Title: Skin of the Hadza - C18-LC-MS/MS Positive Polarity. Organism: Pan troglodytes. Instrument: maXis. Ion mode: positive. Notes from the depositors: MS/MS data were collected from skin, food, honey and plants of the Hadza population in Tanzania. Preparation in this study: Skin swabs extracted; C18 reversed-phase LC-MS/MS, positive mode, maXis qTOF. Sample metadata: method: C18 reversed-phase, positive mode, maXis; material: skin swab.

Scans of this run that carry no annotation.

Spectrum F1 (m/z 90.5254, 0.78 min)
mz | 78.964 | 79.017 | 87.901 | 88.006 | 88.023 | 88.101 | 88.997 | 89.021
Rel. Int. | 208 | 4431 | 1345 | 1288 | 10000 | 341 | 227 | 1326

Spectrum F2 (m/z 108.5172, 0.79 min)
mz | 79.772 | 89.502 | 97.029 | 97.516 | 98.512 | 98.561 | 98.685 | 98.778 | 108.518
Rel. Int. | 677 | 2391 | 1832 | 4978 | 10000 | 438 | 996 | 398 | 2710

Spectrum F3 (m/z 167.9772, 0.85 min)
mz | 116.969 | 125.985 | 126.953 | 130.963 | 133.085 | 139.980 | 142.979 | 144.131 | 144.960 | 145.980 | 154.059 | 155.139 | 158.986 | 167.977
Rel. Int. | 2612 | 2822 | 2649 | 2091 | 1847 | 2300 | 2369 | 1603 | 5400 | 1742 | 2822 | 1672 | 2056 | 10000

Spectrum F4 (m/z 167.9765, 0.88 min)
mz | 82.027 | 85.078 | 102.971 | 125.986 | 126.948 | 139.980 | 142.911 | 144.961 | 144.994 | 148.972 | 149.964 | 150.948 | 151.096 | 167.976
Rel. Int. | 1274 | 1471 | 1495 | 2303 | 2476 | 3750 | 1348 | 2720 | 1396 | 1790 | 4485 | 1863 | 2402 | 10000

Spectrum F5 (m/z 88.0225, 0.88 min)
mz | 83.575
Rel. Int. | 10000

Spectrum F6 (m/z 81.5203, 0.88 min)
mz | 79.017
Rel. Int. | 10000

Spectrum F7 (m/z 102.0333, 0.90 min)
mz | 79.017 | 84.959 | 88.023 | 88.103 | 97.029 | 100.027 | 102.034
Rel. Int. | 3945 | 3188 | 10000 | 1676 | 6055 | 2920 | 2920

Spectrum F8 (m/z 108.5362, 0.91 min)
mz | 77.994 | 87.003 | 97.028 | 97.997
Rel. Int. | 5815 | 10000 | 6021 | 4695

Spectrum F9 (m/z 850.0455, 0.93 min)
mz | 227.928 | 236.960 | 317.935 | 451.955 | 459.680 | 501.250 | 506.883 | 637.653 | 654.740 | 675.998 | 704.025 | 724.813 | 808.008 | 850.039
Rel. Int. | 1986 | 3357 | 1884 | 1986 | 1884 | 1849 | 1644 | 1986 | 1678 | 1849 | 1610 | 1884 | 10000 | 2054

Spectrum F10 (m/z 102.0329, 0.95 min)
mz | 84.960 | 88.023 | 97.026 | 97.995
Rel. Int. | 7500 | 3572 | 10000 | 3928

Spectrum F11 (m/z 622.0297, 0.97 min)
mz | 227.930 | 289.837 | 292.140 | 329.946 | 352.967 | 360.043 | 415.962 | 455.986 | 477.992 | 519.570 | 520.527 | 525.474 | 540.004 | 622.026
Rel. Int. | 4167 | 3691 | 2380 | 2440 | 2678 | 2678 | 3452 | 3394 | 3035 | 2380 | 2856 | 3035 | 3154 | 10000

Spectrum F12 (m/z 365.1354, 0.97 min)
mz | 205.002 | 205.090 | 223.091 | 233.078 | 242.061 | 244.085 | 255.237 | 307.039 | 312.832 | 312.938 | 316.893 | 330.871 | 333.393 | 365.131
Rel. Int. | 2222 | 2029 | 1836 | 2174 | 2705 | 2705 | 2029 | 2029 | 2319 | 1981 | 2125 | 2319 | 2029 | 10000

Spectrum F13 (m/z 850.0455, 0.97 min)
mz | 316.893 | 334.032 | 360.934 | 431.952 | 451.957 | 500.746 | 543.751 | 543.969 | 561.963 | 675.978 | 755.249 | 808.003 | 835.019 | 850.045
Rel. Int. | 2413 | 2328 | 3276 | 2156 | 2328 | 2371 | 2112 | 2284 | 2284 | 2156 | 2156 | 10000 | 2284 | 2803

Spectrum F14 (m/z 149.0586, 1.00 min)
mz | 84.959 | 88.017 | 132.008 | 139.989 | 149.062
Rel. Int. | 2480 | 3999 | 4160 | 2080 | 10000

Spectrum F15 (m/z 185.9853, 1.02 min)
mz | 84.962 | 98.976 | 117.966 | 122.957 | 125.027 | 143.957 | 143.996 | 145.926 | 149.970 | 162.004 | 168.970 | 174.029 | 178.110 | 185.983
Rel. Int. | 5649 | 6113 | 5557 | 5278 | 3796 | 3982 | 8521 | 4353 | 6021 | 10000 | 3704 | 4167 | 5371 | 3982

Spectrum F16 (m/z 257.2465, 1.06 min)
mz | 97.096 | 103.078 | 121.081 | 153.122 | 174.100 | 177.111 | 181.115 | 182.907 | 196.936 | 230.088 | 239.149 | 240.149 | 254.123 | 257.247
Rel. Int. | 3623 | 3623 | 3308 | 4724 | 3464 | 3701 | 4094 | 3386 | 3542 | 3857 | 7246 | 4409 | 4253 | 10000

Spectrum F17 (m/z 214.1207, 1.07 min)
mz | 84.959 | 125.983 | 128.972 | 143.992 | 153.053 | 159.094 | 162.011 | 164.983 | 169.969 | 173.149 | 180.105 | 185.985 | 188.008 | 189.987
Rel. Int. | 5352 | 10000 | 4824 | 6401 | 5615 | 3860 | 6577 | 6313 | 5176 | 3860 | 4299 | 4473 | 5088 | 4561

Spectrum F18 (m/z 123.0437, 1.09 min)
mz | 79.017 | 88.022 | 91.023 | 94.066 | 97.028 | 100.029 | 103.032 | 111.041
Rel. Int. | 4148 | 10000 | 969 | 2094 | 2365 | 1783 | 2404 | 2712

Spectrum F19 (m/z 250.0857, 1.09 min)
mz | 146.042 | 150.943 | 153.935 | 167.982 | 169.081 | 172.101 | 176.065 | 187.145 | 190.130 | 204.084 | 209.033 | 232.079 | 232.947 | 233.071
Rel. Int. | 4639 | 2783 | 5054 | 3608 | 6084 | 4021 | 5771 | 5156 | 4331 | 5981 | 2681 | 10000 | 4331 | 4639

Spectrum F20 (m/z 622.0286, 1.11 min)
mz | 277.920 | 329.972 | 334.924 | 337.114 | 353.958 | 413.987 | 455.991 | 478.819 | 478.998 | 494.003 | 540.010 | 542.524 | 557.013 | 622.031
Rel. Int. | 1118 | 1527 | 1333 | 1613 | 1248 | 1204 | 1140 | 1204 | 1053 | 1118 | 1570 | 1161 | 1807 | 10000

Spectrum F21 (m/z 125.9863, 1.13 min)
mz | 84.958 | 102.970 | 125.985
Rel. Int. | 10000 | 5122 | 3301

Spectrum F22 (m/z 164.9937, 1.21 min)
mz | 87.045 | 104.963 | 109.942 | 115.980 | 124.089 | 125.990 | 129.934 | 130.965 | 141.038 | 141.984 | 143.998 | 148.969 | 151.974 | 151.998
Rel. Int. | 8940 | 9546 | 757 | 5605 | 8638 | 7271 | 9546 | 6514 | 9546 | 4092 | 6816 | 8032 | 6362 | 10000

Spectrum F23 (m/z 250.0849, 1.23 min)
mz | 95.085 | 177.141 | 180.002 | 184.906 | 190.978 | 191.022 | 203.069 | 204.087 | 210.026 | 217.081 | 229.037 | 231.905 | 232.078 | 250.083
Rel. Int. | 5000 | 6201 | 4199 | 3601 | 3301 | 6299 | 5298 | 3999 | 4500 | 5898 | 4399 | 3701 | 10000 | 4600

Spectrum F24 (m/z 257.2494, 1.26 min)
mz | 84.956 | 117.092 | 120.979 | 133.106 | 161.190 | 162.957 | 171.094 | 197.996 | 217.002 | 228.905 | 237.056 | 239.148 | 239.182 | 257.249
Rel. Int. | 3303 | 3945 | 4128 | 4587 | 2844 | 4587 | 5962 | 2935 | 4404 | 2751 | 4404 | 7705 | 2661 | 10000

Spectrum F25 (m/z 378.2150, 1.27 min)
mz | 128.022 | 169.201 | 197.029 | 232.085 | 250.089 | 251.094 | 254.940 | 315.106 | 334.089 | 349.024 | 350.843 | 353.204 | 355.189 | 363.312
Rel. Int. | 4307 | 3940 | 4307 | 4160 | 10000 | 4600 | 4160 | 2993 | 4453 | 3213 | 2920 | 2993 | 6133 | 2920

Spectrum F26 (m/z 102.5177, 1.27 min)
mz | 79.018 | 79.072 | 84.962 | 88.023 | 88.098 | 91.026 | 93.897 | 97.029 | 98.025 | 100.034
Rel. Int. | 7993 | 1192 | 1744 | 10000 | 756 | 1976 | 407 | 5347 | 2122 | 3867

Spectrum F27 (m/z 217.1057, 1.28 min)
mz | 84.959 | 131.975 | 132.007 | 141.951 | 149.006 | 161.100 | 174.994 | 177.978 | 179.001 | 192.945 | 194.027 | 195.044 | 210.947 | 217.102
Rel. Int. | 4495 | 5503 | 4863 | 5044 | 5962 | 5415 | 4404 | 5322 | 4404 | 4954 | 5596 | 5596 | 5503 | 10000

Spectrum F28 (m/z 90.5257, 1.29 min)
mz | 79.018 | 79.083 | 88.022 | 89.025
Rel. Int. | 8228 | 571 | 10000 | 3428

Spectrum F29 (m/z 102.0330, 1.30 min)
mz | 79.018 | 84.959 | 85.918 | 88.024 | 88.047 | 89.025 | 91.026 | 97.027 | 100.029
Rel. Int. | 10000 | 1263 | 175 | 8877 | 877 | 2491 | 2280 | 3193 | 947

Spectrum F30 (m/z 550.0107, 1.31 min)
mz | 131.968 | 133.968 | 333.031 | 334.950 | 390.075 | 410.822 | 420.783 | 446.940 | 465.480 | 494.747 | 519.522 | 526.986 | 527.031 | 527.492
Rel. Int. | 4890 | 7173 | 5542 | 5435 | 5000 | 5000 | 5762 | 6411 | 5542 | 6411 | 7720 | 10000 | 5654 | 6089

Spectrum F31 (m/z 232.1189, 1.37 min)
mz | 116.077 | 144.000 | 160.031 | 160.955 | 172.096 | 172.922 | 177.066 | 191.999 | 199.024 | 208.964 | 210.072 | 213.928 | 214.129 | 217.107
Rel. Int. | 4241 | 3999 | 5361 | 4319 | 10000 | 2400 | 3201 | 3201 | 3521 | 2720 | 5039 | 5039 | 6079 | 2561

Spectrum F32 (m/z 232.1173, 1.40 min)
mz | 87.047 | 87.067 | 130.089 | 148.937 | 168.000 | 171.927 | 172.097 | 181.114 | 187.963 | 199.130 | 203.001 | 208.950 | 208.982 | 213.118
Rel. Int. | 5576 | 5288 | 4038 | 5098 | 3943 | 1923 | 10000 | 5479 | 8364 | 4326 | 2886 | 5000 | 4326 | 5864

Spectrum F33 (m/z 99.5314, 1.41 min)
mz | 79.014 | 87.002 | 88.027 | 96.012 | 97.030 | 98.004
Rel. Int. | 4346 | 4758 | 5034 | 5933 | 10000 | 3723

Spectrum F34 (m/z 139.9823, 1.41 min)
mz | 80.948 | 82.025 | 94.899 | 95.081 | 98.021 | 98.959 | 116.965 | 117.042 | 117.968 | 118.047 | 121.972 | 126.960 | 131.969 | 139.982
Rel. Int. | 955 | 1860 | 1019 | 728 | 1084 | 777 | 2573 | 890 | 712 | 1181 | 890 | 1003 | 890 | 10000

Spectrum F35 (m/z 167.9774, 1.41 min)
mz | 84.959 | 116.964 | 125.092 | 126.952 | 130.965 | 144.000 | 144.999 | 145.973 | 149.969 | 150.019 | 150.965 | 162.010 | 165.075 | 167.978
Rel. Int. | 2881 | 1913 | 1175 | 3433 | 1106 | 1475 | 1175 | 1221 | 1913 | 1152 | 1383 | 1290 | 1198 | 10000

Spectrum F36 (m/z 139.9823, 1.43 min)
mz | 81.948 | 97.960 | 98.957 | 102.970 | 114.968 | 115.972 | 116.965 | 118.852 | 120.977 | 121.045 | 122.024 | 126.963 | 135.956 | 139.982
Rel. Int. | 613 | 984 | 1097 | 710 | 887 | 1129 | 2388 | 693 | 984 | 1226 | 565 | 1903 | 597 | 10000

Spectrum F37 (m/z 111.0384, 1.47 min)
mz | 79.019 | 82.023 | 87.003 | 88.024 | 90.005 | 94.106 | 96.006 | 97.029 | 99.009 | 100.063
Rel. Int. | 3513 | 3445 | 4189 | 5269 | 4189 | 1621 | 3987 | 10000 | 3311 | 608

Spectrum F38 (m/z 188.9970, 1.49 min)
mz | 87.046 | 105.036 | 125.986 | 129.045 | 130.086 | 138.993 | 147.971 | 147.997 | 163.966 | 165.975 | 166.980 | 167.975 | 168.976 | 170.979
Rel. Int. | 4309 | 2761 | 6411 | 2598 | 5635 | 3591 | 3093 | 4861 | 3369 | 4585 | 9834 | 10000 | 3093 | 2874

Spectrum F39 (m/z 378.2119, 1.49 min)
mz | 149.064 | 195.125 | 198.035 | 204.082 | 209.074 | 250.084 | 269.924 | 277.019 | 292.961 | 314.104 | 353.204 | 356.879 | 363.304 | 378.215
Rel. Int. | 5112 | 10000 | 5889 | 6001 | 7446 | 4221 | 6890 | 4221 | 4333 | 4333 | 4778 | 5112 | 4221 | 6777

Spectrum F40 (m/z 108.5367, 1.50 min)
mz | 86.005 | 86.974 | 87.002 | 88.021 | 95.013 | 97.028 | 99.946 | 105.020
Rel. Int. | 10000 | 5317 | 8608 | 7471 | 7593 | 6201 | 6074 | 6074

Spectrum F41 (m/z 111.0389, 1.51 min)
mz | 87.002 | 88.025 | 96.006 | 97.028 | 99.013 | 100.043 | 106.022 | 106.139 | 108.017 | 109.030 | 111.039
Rel. Int. | 10000 | 4058 | 823 | 6001 | 6704 | 2883 | 2705 | 1471 | 3352 | 1235 | 3118

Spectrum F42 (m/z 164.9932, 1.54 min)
mz | 85.020 | 98.953 | 124.087 | 134.945 | 139.983 | 140.986 | 141.976 | 144.000 | 146.023
Rel. Int. | 2427 | 4758 | 7378 | 5923 | 6216 | 4854 | 10000 | 4951 | 3496

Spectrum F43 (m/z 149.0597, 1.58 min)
mz | 84.959 | 102.988 | 108.943 | 115.078 | 130.002 | 130.963 | 131.971 | 139.989 | 145.016 | 149.060
Rel. Int. | 5166 | 8501 | 6831 | 10000 | 1000 | 6333 | 2666 | 833 | 833 | 7666

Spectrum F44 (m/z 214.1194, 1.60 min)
mz | 123.974 | 125.987 | 129.986 | 144.000 | 144.989 | 154.966 | 158.924 | 159.004 | 161.041 | 168.965 | 190.981 | 195.175 | 195.995 | 214.119
Rel. Int. | 3425 | 10000 | 4075 | 4353 | 4629 | 3611 | 2778 | 5000 | 4536 | 1759 | 4814 | 6572 | 3240 | 7964

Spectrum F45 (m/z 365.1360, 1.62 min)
mz | 149.132 | 171.141 | 172.099 | 230.910 | 251.095 | 257.824 | 261.061 | 305.242 | 310.090 | 316.834 | 318.918 | 343.898 | 363.292 | 365.139
Rel. Int. | 4700 | 4900 | 6699 | 5000 | 5898 | 7300 | 5098 | 5601 | 4500 | 4199 | 6899 | 5200 | 4800 | 10000

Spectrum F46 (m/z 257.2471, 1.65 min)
mz | 83.048 | 103.075 | 141.974 | 143.102 | 146.901 | 159.139 | 198.968 | 205.088 | 208.967 | 216.960 | 223.154 | 239.154 | 239.862 | 257.247
Rel. Int. | 3469 | 2109 | 3877 | 3264 | 340 | 3538 | 3401 | 2517 | 4421 | 2177 | 2993 | 2925 | 952 | 10000

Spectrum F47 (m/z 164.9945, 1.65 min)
mz | 84.963 | 106.024 | 118.943 | 123.076 | 124.092 | 128.962 | 140.972 | 140.991 | 141.977 | 143.002 | 157.990
Rel. Int. | 5557 | 2778 | 5000 | 3147 | 10000 | 3889 | 5186 | 4075 | 2964 | 4814 | 3147

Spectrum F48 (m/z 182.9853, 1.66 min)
mz | 97.969 | 101.948 | 113.965 | 125.987 | 126.012 | 131.973 | 137.134 | 140.965 | 141.959 | 141.982 | 142.012 | 150.055 | 159.970 | 177.976
Rel. Int. | 5879 | 1316 | 2314 | 1550 | 1359 | 1465 | 1381 | 1316 | 6924 | 2399 | 1698 | 1635 | 10000 | 2463

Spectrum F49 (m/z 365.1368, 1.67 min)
mz | 99.115 | 138.900 | 172.096 | 179.989 | 189.867 | 234.074 | 250.911 | 274.922 | 300.130 | 311.856 | 321.127 | 325.043 | 327.863 | 365.137
Rel. Int. | 2837 | 3513 | 3513 | 4121 | 3108 | 3445 | 3784 | 2974 | 3647 | 2974 | 3176 | 6689 | 3311 | 10000

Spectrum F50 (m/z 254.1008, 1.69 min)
mz | 87.043 | 89.059 | 97.065 | 97.098 | 135.081 | 139.078 | 147.985 | 164.017 | 172.100 | 195.136 | 217.940 | 239.154 | 246.931 | 254.103
Rel. Int. | 5469 | 6665 | 5332 | 7202 | 7734 | 8799 | 6265 | 7734 | 6401 | 6133 | 6533 | 8135 | 5068 | 10000

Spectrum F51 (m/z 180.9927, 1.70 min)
mz | 95.973 | 97.966 | 113.968 | 139.979 | 140.978 | 141.961 | 157.978 | 157.995 | 158.979 | 159.968 | 159.986 | 163.000 | 163.938 | 164.101
Rel. Int. | 2607 | 3223 | 2465 | 2607 | 3318 | 5356 | 3508 | 2512 | 5117 | 10000 | 3223 | 3792 | 2512 | 2891

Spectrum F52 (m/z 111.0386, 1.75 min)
mz | 79.021 | 79.999 | 81.013 | 87.004 | 88.022 | 90.007 | 96.957 | 97.028 | 99.014 | 100.031 | 107.009 | 108.019 | 111.038
Rel. Int. | 5146 | 710 | 2959 | 5562 | 7515 | 3018 | 2130 | 7515 | 10000 | 3372 | 2781 | 4143 | 1656

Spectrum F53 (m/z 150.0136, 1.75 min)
mz | 99.012 | 105.068 | 110.010 | 123.021 | 127.986 | 131.975 | 132.004 | 144.963 | 146.032 | 150.014
Rel. Int. | 6196 | 6089 | 4456 | 2283 | 1848 | 10000 | 4673 | 5654 | 4456 | 5542

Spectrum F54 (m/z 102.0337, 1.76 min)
mz | 79.019 | 80.015 | 80.925 | 82.047 | 84.959 | 88.022 | 89.020 | 91.029 | 91.124 | 97.029
Rel. Int. | 4045 | 1042 | 1191 | 595 | 1538 | 10000 | 471 | 1241 | 645 | 6353

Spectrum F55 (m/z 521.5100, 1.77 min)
mz | 182.977 | 247.931 | 328.172 | 337.114 | 341.847 | 360.753 | 393.826 | 414.991 | 432.974 | 443.068 | 448.972 | 453.829 | 498.494 | 508.008
Rel. Int. | 4065 | 5605 | 4504 | 4614 | 4834 | 4175 | 6592 | 4834 | 7031 | 5386 | 6484 | 3955 | 10000 | 7471

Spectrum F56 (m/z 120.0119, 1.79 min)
mz | 84.958 | 88.027 | 97.032 | 102.972 | 106.035 | 118.053 | 120.010
Rel. Int. | 6968 | 2122 | 3030 | 2605 | 4666 | 2122 | 10000

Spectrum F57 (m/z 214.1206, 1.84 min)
mz | 97.100 | 125.986 | 131.929 | 132.080 | 132.931 | 143.994 | 153.090 | 162.011 | 167.974 | 171.049 | 175.045 | 196.134 | 210.920 | 214.124
Rel. Int. | 7500 | 10000 | 8057 | 6113 | 7500 | 8472 | 7915 | 7363 | 5278 | 5415 | 8057 | 8193 | 9028 | 5557

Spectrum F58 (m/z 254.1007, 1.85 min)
mz | 85.078 | 172.097 | 182.983 | 193.047 | 194.949 | 195.005 | 196.000 | 207.115 | 219.940 | 230.918 | 232.016 | 239.065 | 242.034 | 254.105
Rel. Int. | 1464 | 10000 | 2134 | 4207 | 2317 | 4268 | 3354 | 2988 | 3232 | 1769 | 3110 | 2195 | 3293 | 6221

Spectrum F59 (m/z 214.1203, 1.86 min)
mz | 125.987 | 126.978 | 133.967 | 143.999 | 147.992 | 163.071 | 166.950 | 167.017 | 176.023 | 189.993 | 190.997 | 193.003 | 197.956 | 210.929
Rel. Int. | 6812 | 3535 | 3879 | 10000 | 5605 | 3706 | 4568 | 3447 | 4224 | 3621 | 6377 | 3794 | 3621 | 3879

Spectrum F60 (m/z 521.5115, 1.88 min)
mz | 172.039 | 188.989 | 212.095 | 252.817 | 337.148 | 381.019 | 404.024 | 421.480 | 425.453 | 428.090 | 437.354 | 498.492 | 507.505 | 510.279
Rel. Int. | 6528 | 4946 | 5366 | 4526 | 6738 | 4736 | 6104 | 5264 | 5581 | 7476 | 5156 | 10000 | 6528 | 5791

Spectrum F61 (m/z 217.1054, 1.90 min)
mz | 117.118 | 119.045 | 125.986 | 129.986 | 131.008 | 141.087 | 154.996 | 166.989 | 176.934 | 194.104 | 194.942 | 195.049 | 212.955 | 217.103
Rel. Int. | 1926 | 1926 | 2255 | 3074 | 2336 | 2255 | 2991 | 2008 | 2008 | 2295 | 5776 | 2255 | 3484 | 10000

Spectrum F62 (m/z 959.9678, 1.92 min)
mz | 347.191 | 459.552 | 553.878 | 563.889 | 575.086 | 668.240 | 678.729 | 682.510 | 771.411 | 818.658 | 857.973 | 923.004 | 955.339 | 959.956
Rel. Int. | 3010 | 2527 | 2581 | 3708 | 3171 | 3440 | 2742 | 3765 | 2205 | 2419 | 2795 | 2527 | 2634 | 10000

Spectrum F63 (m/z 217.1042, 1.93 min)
mz | 84.959 | 144.098 | 161.996 | 175.930 | 176.930 | 192.949 | 194.952 | 198.202 | 198.995 | 207.020 | 207.143 | 212.961 | 217.103
Rel. Int. | 4351 | 4199 | 3816 | 1985 | 4426 | 3970 | 2749 | 1450 | 2137 | 3054 | 2749 | 2976 | 10000

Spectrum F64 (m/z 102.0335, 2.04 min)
mz | 79.018 | 84.959 | 88.022 | 97.027 | 97.871
Rel. Int. | 7427 | 1379 | 10000 | 6284 | 371

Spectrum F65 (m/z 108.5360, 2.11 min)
mz | 87.002 | 88.023 | 90.949 | 95.029 | 96.009 | 97.028 | 98.027 | 106.036
Rel. Int. | 9419 | 9712 | 10000 | 8550 | 8843 | 8262 | 7393 | 9565

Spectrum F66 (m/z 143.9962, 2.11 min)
mz | 84.960 | 102.970 | 103.052 | 104.008 | 115.961 | 120.979 | 121.965 | 122.013 | 123.081 | 123.960 | 125.986 | 126.852 | 126.948 | 143.994
Rel. Int. | 10000 | 6240 | 4272 | 4358 | 2051 | 769 | 1880 | 4016 | 4016 | 1196 | 3760 | 427 | 4443 | 6924

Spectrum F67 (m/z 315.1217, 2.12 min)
mz | 85.106 | 86.058 | 149.059 | 158.933 | 172.098 | 216.053 | 220.976 | 254.102 | 254.904 | 255.117 | 268.980 | 274.920 | 285.911 | 313.184
Rel. Int. | 1646 | 1372 | 10000 | 1172 | 1296 | 1222 | 1346 | 1671 | 1272 | 1646 | 1322 | 1521 | 1147 | 1296

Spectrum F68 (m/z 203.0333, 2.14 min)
mz | 84.959 | 98.980 | 109.103 | 139.985 | 143.995 | 156.930 | 158.010 | 162.006 | 163.999 | 178.973 | 178.990 | 180.018 | 184.985 | 186.051
Rel. Int. | 4656 | 4656 | 6636 | 5864 | 5000 | 4397 | 3879 | 10000 | 5259 | 4224 | 4312 | 7671 | 4397 | 4482

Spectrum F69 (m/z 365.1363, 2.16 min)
mz | 146.860 | 182.991 | 187.937 | 201.017 | 205.966 | 212.210 | 229.103 | 253.899 | 267.141 | 282.984 | 318.882 | 323.224 | 333.996 | 342.976
Rel. Int. | 5323 | 5843 | 7012 | 10000 | 6494 | 6884 | 6233 | 7918 | 5843 | 6884 | 6884 | 5584 | 8959 | 7012

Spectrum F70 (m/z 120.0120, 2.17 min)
mz | 79.017 | 87.005 | 88.023 | 100.950 | 112.978 | 120.010
Rel. Int. | 7158 | 5322 | 4404 | 4863 | 10000 | 5044

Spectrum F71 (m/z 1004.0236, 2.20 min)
mz | 84.908 | 137.901 | 209.090 | 412.741 | 509.981 | 604.302 | 689.983 | 710.252 | 719.134 | 839.109 | 882.133 | 922.000 | 943.995 | 944.982
Rel. Int. | 2559 | 2673 | 3430 | 2849 | 2673 | 3372 | 2384 | 4651 | 2966 | 2267 | 2500 | 2791 | 10000 | 4941

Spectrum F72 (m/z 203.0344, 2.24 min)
mz | 103.036 | 115.982 | 142.978 | 143.995 | 157.997 | 165.883 | 172.164 | 177.985 | 180.023 | 180.057 | 181.991 | 184.992 | 186.946 | 189.106
Rel. Int. | 4016 | 4253 | 4172 | 10000 | 3938 | 2913 | 4568 | 4883 | 6299 | 4961 | 3623 | 4094 | 4016 | 3228

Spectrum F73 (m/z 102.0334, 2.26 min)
mz | 79.017 | 80.095 | 82.023 | 84.961 | 88.023 | 88.092 | 89.020 | 91.029 | 97.027 | 100.031
Rel. Int. | 4385 | 351 | 1162 | 877 | 10000 | 658 | 1404 | 1798 | 3816 | 1294

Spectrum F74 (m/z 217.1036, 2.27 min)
mz | 100.047 | 105.031 | 121.097 | 131.995 | 157.024 | 158.080 | 158.918 | 160.988 | 165.003 | 176.083 | 194.935 | 195.049 | 211.200 | 217.104
Rel. Int. | 1726 | 1647 | 1647 | 2196 | 1765 | 2274 | 1960 | 1686 | 2000 | 1569 | 1726 | 2157 | 1608 | 10000

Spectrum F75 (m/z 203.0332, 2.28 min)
mz | 97.991 | 116.003 | 130.083 | 144.991 | 162.009 | 163.003 | 181.008 | 181.046 | 182.115 | 186.042 | 186.072 | 188.076 | 189.976 | 200.034
Rel. Int. | 4680 | 5425 | 5317 | 5425 | 9150 | 6382 | 10000 | 7554 | 8511 | 5107 | 5425 | 7021 | 6807 | 6807

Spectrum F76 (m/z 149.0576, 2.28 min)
mz | 84.961 | 87.040 | 90.977 | 97.989 | 99.948 | 116.969 | 130.010 | 130.958 | 131.844 | 131.931 | 131.977 | 132.002 | 139.049 | 149.061
Rel. Int. | 5317 | 4043 | 3936 | 5747 | 2340 | 4893 | 6274 | 2446 | 1277 | 2446 | 5215 | 10000 | 7661 | 6597

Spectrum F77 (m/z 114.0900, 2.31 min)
mz | 97.987 | 110.977 | 114.090
Rel. Int. | 1217 | 1217 | 10000

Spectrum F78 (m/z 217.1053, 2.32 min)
mz | 101.058 | 113.961 | 131.970 | 157.937 | 166.029 | 169.989 | 190.034 | 192.947 | 193.948 | 194.935 | 194.958 | 195.049 | 196.125 | 217.105
Rel. Int. | 3376 | 4268 | 3440 | 3567 | 3630 | 5225 | 3440 | 3313 | 3313 | 9429 | 4268 | 6050 | 3567 | 10000

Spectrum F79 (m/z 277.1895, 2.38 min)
mz | 149.023 | 160.063 | 177.069 | 182.233 | 204.102 | 205.109 | 210.032 | 219.946 | 232.052 | 239.898 | 253.057 | 254.098 | 260.063 | 267.018
Rel. Int. | 5107 | 5000 | 4783 | 5435 | 10000 | 7173 | 4783 | 5977 | 4783 | 5327 | 5869 | 7720 | 5000 | 5435

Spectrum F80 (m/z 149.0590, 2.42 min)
mz | 84.061 | 88.982 | 89.945 | 105.959 | 116.971 | 130.004 | 131.070 | 132.005 | 149.058
Rel. Int. | 7124 | 10000 | 4500 | 5000 | 4126 | 8501 | 8999 | 5376 | 5625

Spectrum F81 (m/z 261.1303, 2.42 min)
mz | 101.951 | 149.068 | 158.065 | 179.005 | 180.015 | 183.044 | 203.041 | 218.950 | 219.027 | 219.053 | 221.014 | 221.064 | 235.094 | 261.133
Rel. Int. | 1890 | 1628 | 1466 | 2052 | 1694 | 1824 | 1759 | 1661 | 1628 | 1824 | 1726 | 1824 | 1694 | 10000

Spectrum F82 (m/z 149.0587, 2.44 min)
mz | 88.075 | 103.044 | 105.034 | 110.008 | 116.027 | 116.967 | 122.017 | 130.081 | 131.999 | 149.062
Rel. Int. | 3679 | 2358 | 6133 | 4812 | 5942 | 3867 | 3679 | 4150 | 6318 | 10000

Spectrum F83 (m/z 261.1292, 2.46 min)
mz | 143.991 | 183.042 | 186.116 | 190.121 | 201.011 | 204.033 | 218.947 | 219.957 | 225.183 | 230.070 | 238.941 | 239.049 | 239.203 | 261.127
Rel. Int. | 3743 | 2256 | 2922 | 2000 | 2717 | 2358 | 1897 | 2256 | 2871 | 2717 | 1487 | 2871 | 2615 | 10000

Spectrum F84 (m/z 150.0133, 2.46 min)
mz | 97.991 | 105.036 | 105.965 | 119.121 | 121.971 | 128.021 | 131.934 | 132.005 | 133.002 | 138.132 | 139.979 | 144.958 | 150.014
Rel. Int. | 4390 | 3577 | 3252 | 2520 | 4229 | 3008 | 3416 | 4714 | 5693 | 406 | 10000 | 3088 | 5283

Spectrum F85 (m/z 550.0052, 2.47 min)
mz | 117.960 | 280.824 | 299.915 | 338.100 | 366.839 | 409.046 | 442.469 | 448.744 | 475.405 | 482.908 | 519.000 | 527.000 | 527.031 | 531.966
Rel. Int. | 5098 | 6348 | 4424 | 4424 | 6729 | 5386 | 6538 | 6348 | 5288 | 5288 | 10000 | 9614 | 6060 | 4519

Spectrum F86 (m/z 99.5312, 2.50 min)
mz | 79.020 | 87.004 | 88.020 | 96.008 | 97.010 | 97.028 | 97.883 | 97.990 | 98.028
Rel. Int. | 7344 | 3958 | 5625 | 5522 | 2291 | 10000 | 2344 | 1823 | 4949

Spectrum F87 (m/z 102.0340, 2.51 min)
mz | 79.016 | 84.957 | 88.022 | 92.903 | 97.032 | 98.953
Rel. Int. | 6416 | 3020 | 10000 | 472 | 7358 | 3584

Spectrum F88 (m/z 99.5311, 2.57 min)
mz | 80.939 | 88.030 | 96.006 | 97.029 | 97.992
Rel. Int. | 2241 | 9482 | 7588 | 10000 | 8623

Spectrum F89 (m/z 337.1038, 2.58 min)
mz | 97.988 | 176.067 | 187.058 | 196.925 | 202.112 | 206.014 | 232.843 | 244.888 | 248.965 | 257.960 | 262.895 | 297.071 | 335.160 | 337.105
Rel. Int. | 1547 | 1281 | 1120 | 1306 | 1440 | 1254 | 1493 | 1547 | 1547 | 1466 | 1466 | 1520 | 1573 | 10000

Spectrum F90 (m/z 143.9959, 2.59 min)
mz | 84.018 | 84.960 | 99.069 | 100.111 | 104.007 | 116.969 | 118.960 | 122.020 | 124.967 | 125.987 | 143.996
Rel. Int. | 2976 | 10000 | 4199 | 3054 | 3970 | 3970 | 4656 | 6641 | 3511 | 7329 | 8169

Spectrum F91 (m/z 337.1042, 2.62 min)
mz | 130.093 | 171.143 | 177.035 | 225.889 | 230.082 | 231.061 | 235.079 | 240.851 | 254.121 | 298.024 | 299.077 | 305.103 | 319.298 | 337.106
Rel. Int. | 765 | 1449 | 945 | 865 | 945 | 1368 | 845 | 1086 | 1026 | 1066 | 1469 | 1167 | 925 | 10000
